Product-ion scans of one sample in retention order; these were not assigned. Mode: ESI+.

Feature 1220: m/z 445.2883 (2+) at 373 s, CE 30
69.071=8%  73.029=12%  73.066=6%  73.285=5%  80.055=19%  80.498=5%  87.045=12%  89.061=100%  91.591=6%  99.081=4%  102.068=17%  109.102=4%  111.118=8%  111.187=5%  119.502=4%  123.080=7%  124.080=5%  131.583=4%  132.365=5%  133.086=86%  134.089=5%  137.097=6%  137.904=5%  155.099=5%  164.105=6%  164.498=4%  177.112=28%  203.128=6%  359.029=6%

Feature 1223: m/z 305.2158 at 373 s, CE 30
69.071=28%  111.117=100%  112.121=20%  199.170=6%

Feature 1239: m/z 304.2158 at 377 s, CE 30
69.071=26%  111.117=100%  112.121=8%  199.169=7%

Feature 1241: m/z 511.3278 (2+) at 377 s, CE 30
80.056=13%  87.045=18%  89.061=93%  91.590=14%  91.595=27%  92.914=11%  95.952=10%  102.068=12%  111.081=12%  111.923=11%  115.366=10%  115.836=11%  121.169=9%  133.086=100%  144.031=11%  164.906=11%  177.113=30%  276.911=22%  341.334=14%  751.328=17%  900.794=14%

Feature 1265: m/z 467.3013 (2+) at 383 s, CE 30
73.029=10%  80.055=15%  87.045=13%  89.061=100%  91.590=5%  91.595=5%  102.068=12%  107.071=5%  124.081=15%  133.086=76%  149.117=7%  155.099=6%  164.105=5%  177.112=28%  221.138=4%  455.886=4%  499.601=5%  502.511=4%

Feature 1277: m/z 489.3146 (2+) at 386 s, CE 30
69.877=4%  80.056=5%  87.045=9%  87.885=5%  88.547=4%  89.061=100%  91.591=5%  91.595=8%  97.065=9%  102.068=12%  106.227=5%  107.071=5%  113.061=6%  124.081=6%  131.070=8%  133.086=81%  177.113=36%  221.139=7%  274.283=6%  501.443=6%  959.888=8%

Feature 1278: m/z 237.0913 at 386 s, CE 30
78.998=4%  88.969=5%  97.008=30%  106.993=37%  111.024=7%  111.985=15%  113.964=5%  125.003=100%  130.979=10%  131.086=4%  134.987=29%  146.974=8%  148.990=10%  149.023=8%  152.998=91%  156.011=8%  161.133=7%  167.050=10%  174.021=13%  177.034=8%  179.144=8%  195.045=7%  219.175=4%

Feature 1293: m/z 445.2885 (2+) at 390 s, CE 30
69.071=8%  73.029=6%  73.066=6%  80.055=5%  87.045=13%  89.061=100%  90.064=4%  91.594=11%  97.066=6%  102.068=7%  111.117=9%  119.989=4%  123.082=4%  124.081=10%  133.086=76%  155.099=11%  164.105=4%  177.112=22%  199.125=7%  203.128=12%  221.137=5%  607.833=6%  734.556=4%  798.005=5%

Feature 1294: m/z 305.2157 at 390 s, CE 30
69.071=29%  111.117=100%  112.121=19%  199.170=6%

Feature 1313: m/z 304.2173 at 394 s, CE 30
69.071=26%  111.117=100%  112.121=8%  199.170=7%

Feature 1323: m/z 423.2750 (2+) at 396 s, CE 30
63.445=11%  67.116=9%  71.116=11%  80.055=14%  85.807=10%  89.060=100%  90.795=11%  91.590=18%  91.595=16%  95.276=11%  97.065=13%  99.044=18%  101.060=13%  102.068=18%  104.768=12%  133.086=81%  156.811=15%  177.113=16%  224.457=12%  338.578=14%  698.867=14%  804.176=15%

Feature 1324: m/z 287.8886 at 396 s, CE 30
69.071=54%  111.117=100%  112.121=12%

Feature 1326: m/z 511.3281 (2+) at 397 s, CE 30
83.095=10%  87.045=12%  89.061=79%  89.516=12%  91.590=25%  91.596=21%  102.069=11%  120.006=13%  121.520=10%  133.086=100%  155.100=13%  177.112=20%  225.537=10%  407.683=13%  762.000=17%

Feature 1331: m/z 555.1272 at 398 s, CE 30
89.061=2%  185.043=2%  260.066=2%  261.073=2%  369.079=3%  422.805=2%  446.117=2%  478.088=32%  479.091=11%  555.128=100%

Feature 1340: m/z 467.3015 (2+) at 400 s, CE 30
73.029=8%  73.065=6%  80.055=10%  87.045=17%  89.061=100%  90.063=4%  91.594=8%  102.068=13%  113.060=5%  117.091=5%  124.081=11%  133.086=63%  137.942=4%  155.099=10%  177.112=32%  221.139=7%  239.148=4%  791.584=4%  821.419=6%

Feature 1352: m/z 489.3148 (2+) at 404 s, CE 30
73.029=11%  73.066=6%  80.055=19%  87.045=17%  87.748=5%  89.061=100%  90.064=7%  91.595=7%  99.045=9%  102.068=9%  107.112=6%  111.074=7%  113.060=6%  124.081=6%  128.674=6%  133.086=86%  134.090=10%  146.094=8%  154.749=6%  177.113=26%  199.125=7%  221.139=8%  222.768=6%  255.855=6%  504.102=6%  650.261=6%

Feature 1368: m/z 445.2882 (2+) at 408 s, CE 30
69.070=5%  73.029=10%  77.296=4%  80.055=13%  87.045=15%  89.061=100%  89.733=4%  91.058=5%  91.591=6%  91.595=7%  99.565=4%  102.068=9%  107.071=8%  111.117=11%  115.398=5%  124.081=9%  131.072=6%  133.086=80%  142.565=6%  155.100=8%  159.362=5%  177.112=27%  199.126=7%  203.128=10%  266.448=5%  283.174=6%  336.804=5%  357.020=5%

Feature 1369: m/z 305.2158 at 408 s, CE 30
69.071=28%  111.117=100%  112.121=19%  199.170=6%

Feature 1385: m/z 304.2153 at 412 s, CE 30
69.071=26%  111.117=100%  112.121=8%  199.169=7%

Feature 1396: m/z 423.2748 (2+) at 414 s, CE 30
80.055=15%  87.045=14%  89.060=100%  91.593=18%  102.069=12%  115.084=13%  115.559=11%  117.056=13%  124.081=13%  125.592=12%  133.041=14%  133.086=67%  150.109=11%  177.112=31%  198.360=13%  247.418=13%  247.551=13%  336.875=15%  465.230=14%

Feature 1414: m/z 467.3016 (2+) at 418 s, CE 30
73.029=8%  73.066=4%  80.055=10%  87.045=12%  89.061=100%  90.064=4%  91.593=11%  102.068=15%  124.081=7%  127.314=4%  133.086=73%  134.090=8%  146.094=7%  164.105=5%  177.113=32%  201.667=4%

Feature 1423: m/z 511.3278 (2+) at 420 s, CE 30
73.029=15%  73.373=11%  85.061=9%  87.044=16%  88.573=10%  89.061=100%  91.591=48%  102.068=15%  104.100=10%  108.625=12%  110.739=10%  130.966=11%  133.087=74%  139.559=11%  144.494=10%  145.496=10%  149.254=12%  164.719=11%  166.684=12%  175.386=12%  177.112=22%  260.863=13%  289.827=13%  294.919=13%  320.796=13%  338.805=59%  356.815=18%  868.082=13%  899.985=15%

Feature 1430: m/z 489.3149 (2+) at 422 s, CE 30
73.029=11%  73.065=4%  87.045=8%  89.061=100%  90.063=6%  90.532=4%  91.591=6%  91.596=5%  92.904=4%  97.065=5%  102.068=13%  107.071=6%  113.060=5%  115.076=7%  123.081=6%  124.081=9%  133.086=79%  134.089=7%  137.562=4%  155.099=7%  159.677=5%  174.137=4%  177.112=24%  199.126=6%  221.139=7%  370.344=6%  426.144=5%  492.033=4%  496.127=5%  646.130=4%  659.826=5%  823.887=5%

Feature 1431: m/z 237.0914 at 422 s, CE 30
59.050=5%  70.959=5%  72.938=6%  88.969=7%  90.948=5%  97.008=28%  106.993=38%  109.102=4%  111.024=9%  111.985=23%  113.964=11%  114.985=5%  125.003=100%  129.996=8%  130.979=17%  132.995=7%  134.987=25%  146.975=9%  148.990=17%  149.024=10%  152.998=79%  156.011=12%  161.133=6%  164.985=5%  167.050=6%  172.042=4%  174.021=20%  177.034=7%  179.143=11%  195.045=5%  196.007=4%

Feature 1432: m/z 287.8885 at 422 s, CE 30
69.071=50%  111.117=100%  112.121=12%

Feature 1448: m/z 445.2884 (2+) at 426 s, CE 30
65.767=4%  69.071=5%  73.029=10%  73.660=4%  80.055=14%  87.045=4%  89.061=100%  91.594=13%  99.044=4%  102.068=9%  110.883=4%  111.081=5%  111.118=7%  123.081=6%  124.081=6%  133.086=73%  135.118=4%  146.094=7%  149.118=6%  155.099=8%  158.824=4%  167.057=4%  177.112=34%  203.128=18%  292.282=5%  336.803=5%  359.028=7%  475.550=4%  610.482=4%

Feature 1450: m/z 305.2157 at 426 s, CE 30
69.071=28%  111.117=100%  112.121=19%  199.170=7%

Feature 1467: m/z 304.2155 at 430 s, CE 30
69.071=27%  111.117=100%  112.121=8%  199.170=7%

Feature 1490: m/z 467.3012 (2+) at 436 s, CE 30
73.029=5%  80.055=11%  87.045=11%  89.061=100%  91.592=10%  95.086=5%  102.068=11%  107.071=5%  124.081=10%  133.086=67%  134.090=4%  149.119=4%  155.100=6%  177.113=23%  221.138=5%  857.926=4%

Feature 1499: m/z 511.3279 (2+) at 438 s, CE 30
87.045=14%  88.284=8%  89.061=100%  91.590=16%  91.595=16%  99.045=14%  124.081=11%  133.086=78%  177.112=39%  225.664=10%  261.025=11%  276.909=12%  277.758=9%  294.922=14%  338.808=12%  651.505=10%  805.489=11%

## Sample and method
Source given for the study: Reticulitermes speratus
Mass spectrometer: Q Exactive
Run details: organism: Reticulitermes speratus; isolate: KF_MT552; tissue: King food
